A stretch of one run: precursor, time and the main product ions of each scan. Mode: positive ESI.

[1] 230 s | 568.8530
103.069 | 23
133.089 | 100
175.106 | 24
177.111 | 68
179.117 | 30
199.122 | 18
221.141 | 25
224.167 | 19
303.150 | 23
356.217 | 20
375.765 | 20
376.189 | 20
453.249 | 18
457.209 | 17

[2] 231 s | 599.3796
102.067 | 9
117.092 | 17
122.063 | 8
133.086 | 75
134.089 | 7
144.076 | 10
166.085 | 10
168.108 | 10
177.113 | 100
178.115 | 10
199.125 | 11
221.142 | 34
243.150 | 9
265.167 | 9

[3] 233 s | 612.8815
111.072 | 6
117.091 | 7
124.080 | 11
131.069 | 9
133.086 | 100
134.094 | 12
144.076 | 5
155.100 | 6
175.093 | 8
177.113 | 66
178.116 | 10
186.115 | 6
221.142 | 25
547.282 | 6

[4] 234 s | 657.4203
103.041 | 19
113.064 | 17
117.093 | 27
124.082 | 16
133.088 | 100
133.139 | 18
157.086 | 15
177.113 | 57
208.142 | 13
221.139 | 33
283.174 | 28
341.223 | 13
510.005 | 15
634.335 | 18

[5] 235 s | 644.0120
102.065 | 24
133.086 | 100
175.097 | 16
177.114 | 50
188.103 | 14
199.128 | 12
221.141 | 29
247.934 | 9
265.165 | 9
567.291 | 9
582.014 | 12
602.023 | 64
637.974 | 17
644.016 | 41

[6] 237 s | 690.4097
133.087 | 100
144.079 | 9
155.098 | 8
166.090 | 21
175.099 | 6
177.113 | 76
188.103 | 12
210.114 | 17
221.139 | 21
265.165 | 7
283.170 | 9
309.190 | 12
463.259 | 6
678.910 | 9

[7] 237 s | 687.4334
133.087 | 100
134.089 | 16
144.079 | 12
146.100 | 12
155.102 | 25
175.100 | 17
177.115 | 100
188.103 | 19
199.092 | 10
199.128 | 18
210.117 | 11
221.145 | 59
254.143 | 14
355.088 | 10

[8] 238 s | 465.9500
102.067 | 8
124.080 | 25
131.068 | 10
133.086 | 100
144.084 | 8
146.086 | 9
174.072 | 8
177.095 | 11
177.114 | 34
221.133 | 14
239.146 | 10
262.130 | 13
283.179 | 11
309.200 | 9

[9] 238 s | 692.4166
102.069 | 9
133.088 | 100
134.090 | 11
135.092 | 8
145.080 | 9
146.095 | 11
155.100 | 15
175.098 | 8
177.111 | 60
210.116 | 10
265.166 | 9
347.171 | 7
602.014 | 12
622.021 | 8

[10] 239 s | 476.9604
102.070 | 12
117.091 | 6
122.061 | 5
124.080 | 7
132.082 | 5
133.087 | 100
137.067 | 6
152.058 | 6
175.100 | 5
177.113 | 31
178.115 | 8
218.100 | 6
221.141 | 17
240.116 | 7

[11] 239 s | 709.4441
125.082 | 14
133.087 | 100
166.088 | 24
175.099 | 19
177.110 | 85
221.138 | 31
252.161 | 13
308.172 | 16
310.195 | 18
622.036 | 19
687.470 | 13
701.444 | 22
705.984 | 32
706.962 | 15

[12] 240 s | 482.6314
117.089 | 9
121.084 | 7
133.086 | 100
144.076 | 11
146.097 | 21
177.113 | 28
221.137 | 11
240.116 | 6
240.150 | 6
261.885 | 9
264.167 | 6
375.201 | 7
393.197 | 8
408.882 | 6

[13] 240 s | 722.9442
133.067 | 10
133.088 | 100
155.100 | 42
166.098 | 14
177.114 | 62
219.121 | 18
221.142 | 28
223.148 | 16
283.176 | 17
353.221 | 14
509.910 | 11
602.038 | 15
651.792 | 11
695.947 | 11

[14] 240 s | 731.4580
131.074 | 11
133.086 | 100
134.094 | 15
144.078 | 24
159.103 | 19
166.089 | 25
175.097 | 19
177.116 | 46
178.117 | 10
221.142 | 23
265.165 | 10
283.176 | 10
353.222 | 13
731.464 | 16

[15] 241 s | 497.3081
102.072 | 7
124.084 | 12
133.088 | 100
134.094 | 9
144.076 | 8
159.099 | 8
174.073 | 7
177.114 | 38
178.113 | 7
196.089 | 8
210.120 | 7
221.135 | 9
419.224 | 8
481.269 | 8

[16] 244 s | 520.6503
100.993 | 8
102.069 | 41
111.077 | 11
124.080 | 12
133.090 | 100
134.091 | 22
137.106 | 8
175.094 | 19
177.112 | 48
195.120 | 8
221.139 | 12
265.170 | 9
283.177 | 8
481.264 | 9

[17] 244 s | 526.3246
102.064 | 14
124.082 | 36
133.088 | 100
134.090 | 30
156.102 | 11
177.114 | 81
178.116 | 11
188.105 | 9
219.101 | 9
220.980 | 10
221.138 | 10
285.109 | 11
391.201 | 10
393.204 | 11

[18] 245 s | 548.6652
102.067 | 21
117.093 | 8
124.082 | 11
131.071 | 8
133.087 | 100
134.090 | 10
146.092 | 8
155.099 | 6
177.114 | 58
178.117 | 18
195.122 | 6
221.141 | 12
309.189 | 7
526.293 | 7

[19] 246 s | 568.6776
102.069 | 11
131.074 | 11
133.088 | 100
134.094 | 11
144.078 | 30
146.092 | 12
166.093 | 24
177.113 | 84
188.106 | 19
221.143 | 29
265.165 | 11
283.173 | 12
437.238 | 13
481.267 | 10

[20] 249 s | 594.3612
102.069 | 12
117.094 | 11
124.081 | 21
133.087 | 100
144.078 | 7
146.097 | 9
155.101 | 5
159.105 | 7
166.090 | 6
175.095 | 7
177.113 | 54
221.138 | 12
265.166 | 7
327.197 | 5

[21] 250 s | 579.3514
102.070 | 14
111.071 | 9
117.085 | 13
120.082 | 8
124.083 | 12
133.087 | 100
155.097 | 13
165.072 | 9
177.111 | 35
190.120 | 8
405.108 | 8
513.785 | 8
525.295 | 10
555.835 | 8

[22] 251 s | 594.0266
102.067 | 33
111.073 | 41
124.081 | 68
131.070 | 38
133.084 | 100
141.117 | 19
166.088 | 23
177.114 | 95
221.142 | 35
307.151 | 32
405.190 | 19
468.903 | 20
566.809 | 19
567.647 | 19

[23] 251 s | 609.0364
102.067 | 12
113.059 | 12
115.075 | 14
124.082 | 34
131.070 | 16
133.087 | 100
146.087 | 10
155.104 | 12
175.100 | 9
177.112 | 22
195.126 | 18
203.114 | 9
221.142 | 18
489.255 | 9

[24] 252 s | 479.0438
102.050 | 11
102.073 | 14
124.083 | 27
131.069 | 13
133.085 | 100
144.085 | 12
159.108 | 8
177.113 | 52
178.117 | 8
196.086 | 19
306.208 | 11
433.052 | 9
437.254 | 10
476.005 | 18

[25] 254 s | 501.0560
102.067 | 41
111.075 | 7
114.051 | 7
124.082 | 23
125.083 | 6
133.088 | 100
134.092 | 8
166.093 | 6
175.098 | 7
177.113 | 35
178.116 | 5
218.110 | 6
239.156 | 8
475.762 | 6

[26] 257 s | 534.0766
102.067 | 32
111.043 | 8
117.108 | 9
124.077 | 12
133.086 | 100
146.093 | 13
166.085 | 9
177.114 | 33
188.103 | 9
190.115 | 11
221.138 | 19
233.069 | 9
349.186 | 9
482.988 | 12

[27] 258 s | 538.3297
102.072 | 19
111.076 | 17
117.097 | 12
133.088 | 85
135.082 | 12
144.076 | 13
177.113 | 100
199.108 | 16
221.136 | 17
393.217 | 17
419.237 | 18
438.253 | 12
525.287 | 18
526.807 | 13

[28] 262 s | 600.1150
102.069 | 24
113.061 | 5
124.082 | 7
131.070 | 7
133.087 | 100
134.091 | 7
144.078 | 14
146.095 | 12
166.092 | 5
175.100 | 5
177.113 | 54
221.142 | 14
283.178 | 7
525.294 | 5

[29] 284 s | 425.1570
119.050 | 12
176.011 | 7
186.856 | 7
189.038 | 8
195.196 | 6
209.985 | 6
267.001 | 14
276.051 | 8
286.103 | 6
310.118 | 7
319.088 | 6
397.973 | 6
423.216 | 10
425.155 | 100

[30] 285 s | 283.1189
105.071 | 11
119.050 | 100
120.057 | 16
133.964 | 13
136.994 | 16
144.022 | 11
154.132 | 13
185.028 | 14
185.130 | 11
208.135 | 24
221.068 | 13
225.194 | 15
231.083 | 12
264.932 | 14

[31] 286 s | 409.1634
178.053 | 12
199.050 | 14
225.058 | 12
225.197 | 18
226.057 | 10
226.197 | 11
263.082 | 12
273.019 | 15
292.230 | 10
293.180 | 15
370.846 | 13
390.088 | 14
393.104 | 11
409.158 | 100

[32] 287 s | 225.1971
100.113 | 24
143.009 | 6
143.121 | 86
147.084 | 14
158.067 | 6
181.065 | 7
194.062 | 6
198.105 | 6
206.057 | 4
225.199 | 100

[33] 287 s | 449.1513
105.074 | 29
143.119 | 15
147.132 | 13
163.015 | 26
221.039 | 13
225.199 | 100
226.201 | 14
315.145 | 13
337.020 | 82
338.029 | 28
393.088 | 82
393.152 | 12
394.079 | 20
394.113 | 17

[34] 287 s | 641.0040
133.087 | 100
154.092 | 14
177.107 | 36
178.114 | 20
193.126 | 16
222.182 | 14
244.961 | 19
262.126 | 14
393.972 | 15
409.164 | 15
595.318 | 15
602.034 | 30
603.020 | 28
641.002 | 26

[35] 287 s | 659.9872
101.064 | 19
133.090 | 56
177.113 | 100
195.133 | 17
233.067 | 29
280.092 | 17
287.148 | 17
290.886 | 21
311.012 | 17
402.441 | 20
481.277 | 17
491.270 | 16
602.023 | 42
623.839 | 20

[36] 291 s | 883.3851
97.031 | 9
127.040 | 22
145.057 | 9
173.024 | 46
211.204 | 41
212.211 | 10
261.040 | 41
335.076 | 100
336.076 | 17
355.251 | 49
356.244 | 16
373.253 | 10
374.264 | 14
504.599 | 9

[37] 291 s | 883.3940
127.040 | 20
168.100 | 16
173.021 | 29
177.109 | 17
211.204 | 61
261.040 | 46
285.237 | 18
335.069 | 100
336.075 | 41
345.053 | 16
355.244 | 58
358.933 | 16
373.251 | 27
425.152 | 16

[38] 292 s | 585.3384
123.118 | 66
130.048 | 17
133.085 | 36
159.062 | 21
202.111 | 24
216.125 | 86
217.132 | 29
242.138 | 29
298.204 | 18
371.222 | 100
372.216 | 28
456.140 | 17
558.019 | 44
585.338 | 48

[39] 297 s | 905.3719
176.994 | 5
261.045 | 4
335.073 | 25
357.052 | 71
358.056 | 12
359.060 | 5
533.118 | 40
575.294 | 6
576.298 | 8
729.298 | 100
730.301 | 32
731.294 | 6
751.374 | 5
905.385 | 13

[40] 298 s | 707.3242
127.042 | 25
145.049 | 14
163.061 | 15
173.019 | 48
211.204 | 10
261.034 | 71
262.041 | 29
335.073 | 100
336.074 | 26
355.238 | 17
409.165 | 34
410.164 | 20
441.143 | 11
461.101 | 11

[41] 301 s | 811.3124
141.095 | 7
190.167 | 7
251.082 | 9
277.910 | 7
309.125 | 6
409.164 | 13
410.171 | 10
425.138 | 100
425.209 | 7
426.143 | 7
427.144 | 12
445.112 | 7
486.954 | 7
801.437 | 7

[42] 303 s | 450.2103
132.047 | 12
171.114 | 14
200.129 | 13
206.155 | 18
258.003 | 13
271.966 | 13
283.017 | 12
320.989 | 13
323.237 | 24
330.164 | 42
369.207 | 14
390.187 | 100
391.192 | 27
450.205 | 36

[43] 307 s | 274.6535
106.067 | 100
131.066 | 9
132.045 | 12
199.124 | 23
214.045 | 7
217.085 | 9
225.112 | 11
226.091 | 15
227.067 | 49
228.069 | 12
235.126 | 12
236.135 | 8
238.155 | 8
268.110 | 13

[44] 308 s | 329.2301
105.035 | 16
108.001 | 12
147.115 | 12
167.034 | 16
172.993 | 16
183.117 | 9
187.036 | 10
202.138 | 9
255.152 | 11
327.143 | 13
327.217 | 5
329.232 | 100

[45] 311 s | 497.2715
109.099 | 6
203.066 | 4
221.122 | 5
233.065 | 5
261.134 | 6
311.827 | 6
333.018 | 5
333.102 | 10
339.210 | 5
369.238 | 6
380.703 | 5
381.197 | 4
398.267 | 5
497.270 | 100

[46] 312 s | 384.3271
109.102 | 12
114.052 | 15
118.080 | 12
119.089 | 18
129.066 | 12
131.082 | 14
143.087 | 23
172.045 | 14
191.011 | 12
194.006 | 13
257.188 | 22
296.085 | 12
321.093 | 13
384.326 | 100

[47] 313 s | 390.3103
112.113 | 3
120.054 | 3
127.049 | 10
136.144 | 4
152.107 | 10
164.106 | 9
166.143 | 3
192.107 | 7
195.083 | 3
209.134 | 19
236.122 | 4
290.983 | 4
291.209 | 100
292.215 | 19

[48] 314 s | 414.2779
129.072 | 7
141.091 | 5
159.081 | 100
159.148 | 5
160.082 | 13
193.161 | 5
235.007 | 5
237.129 | 80
238.108 | 5
295.051 | 6
303.130 | 5
315.176 | 60
316.179 | 20
376.213 | 5

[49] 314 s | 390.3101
123.124 | 5
143.113 | 6
149.024 | 7
152.107 | 5
164.108 | 16
166.120 | 5
192.108 | 9
199.092 | 4
209.130 | 24
219.113 | 6
270.959 | 7
291.207 | 100
292.216 | 7
388.203 | 6

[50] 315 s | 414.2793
159.050 | 5
159.082 | 100
159.113 | 5
160.090 | 13
173.035 | 3
186.832 | 4
204.892 | 4
237.131 | 48
238.135 | 10
239.144 | 3
270.977 | 4
315.177 | 70
316.177 | 15
331.088 | 4

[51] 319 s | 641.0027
124.084 | 25
133.089 | 37
145.101 | 23
155.093 | 29
310.193 | 24
337.149 | 23
357.109 | 25
384.052 | 23
409.172 | 100
599.170 | 23
602.025 | 65
622.024 | 23
638.286 | 26
641.000 | 38

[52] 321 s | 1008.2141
129.044 | 9
251.125 | 8
258.901 | 6
401.258 | 9
427.093 | 6
450.119 | 9
534.263 | 8
576.286 | 6
619.381 | 7
621.850 | 8
621.946 | 12
622.022 | 100
623.023 | 13
623.079 | 8

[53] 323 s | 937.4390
173.021 | 75
261.036 | 39
335.072 | 82
336.076 | 23
339.291 | 100
340.297 | 31
409.294 | 46
410.294 | 13
427.299 | 22
428.325 | 13
581.298 | 86
582.316 | 21
599.305 | 25
600.310 | 11

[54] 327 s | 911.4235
125.041 | 9
173.021 | 24
215.003 | 8
228.910 | 8
239.234 | 10
261.040 | 30
288.154 | 7
313.268 | 7
335.071 | 100
337.073 | 12
384.294 | 8
401.282 | 7
532.620 | 10
623.046 | 9

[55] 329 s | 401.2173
101.058 | 7
111.046 | 29
112.049 | 9
128.083 | 8
129.057 | 7
155.072 | 77
173.082 | 100
174.078 | 8
236.025 | 7
255.092 | 7
255.156 | 16
302.957 | 8
375.186 | 7
401.222 | 22

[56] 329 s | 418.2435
101.064 | 21
106.073 | 12
111.046 | 24
119.086 | 20
129.066 | 11
155.070 | 38
173.079 | 100
207.053 | 12
255.157 | 29
269.168 | 12
292.925 | 16
321.149 | 13
339.118 | 15
401.223 | 56

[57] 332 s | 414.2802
100.113 | 2
105.069 | 2
159.084 | 5
181.101 | 2
209.132 | 5
237.128 | 100
238.132 | 17
239.135 | 2
315.174 | 41
316.177 | 13
317.180 | 2

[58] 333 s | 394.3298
98.099 | 19
112.117 | 14
117.112 | 13
150.101 | 13
158.115 | 11
174.144 | 17
231.004 | 14
235.076 | 15
261.227 | 20
281.256 | 12
296.985 | 14
301.072 | 11
376.320 | 56
394.334 | 100

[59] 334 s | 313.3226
127.032 | 7
133.075 | 8
147.118 | 6
159.067 | 7
203.183 | 4
211.205 | 6
212.872 | 7
229.848 | 5
231.000 | 6
251.138 | 3
268.267 | 100
269.265 | 13
270.282 | 9
313.324 | 15

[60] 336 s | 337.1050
101.096 | 14
103.077 | 25
104.080 | 22
135.116 | 12
145.106 | 13
168.004 | 15
177.125 | 16
179.003 | 16
208.954 | 13
208.994 | 12
224.134 | 14
253.064 | 16
293.124 | 14
337.100 | 100

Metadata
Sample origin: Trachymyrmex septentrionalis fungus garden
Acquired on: maXis
Extract: dichloromethane-methanol 2:1
Method: reverse phase C18, ESI positive, maXis Q-TOF
Material: fungus garden
Latitude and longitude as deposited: 34.68 N, 78.60 W
Study: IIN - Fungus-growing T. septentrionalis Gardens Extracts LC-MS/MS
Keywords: Trachymyrmex septentrionalis, Fungus-growing ants
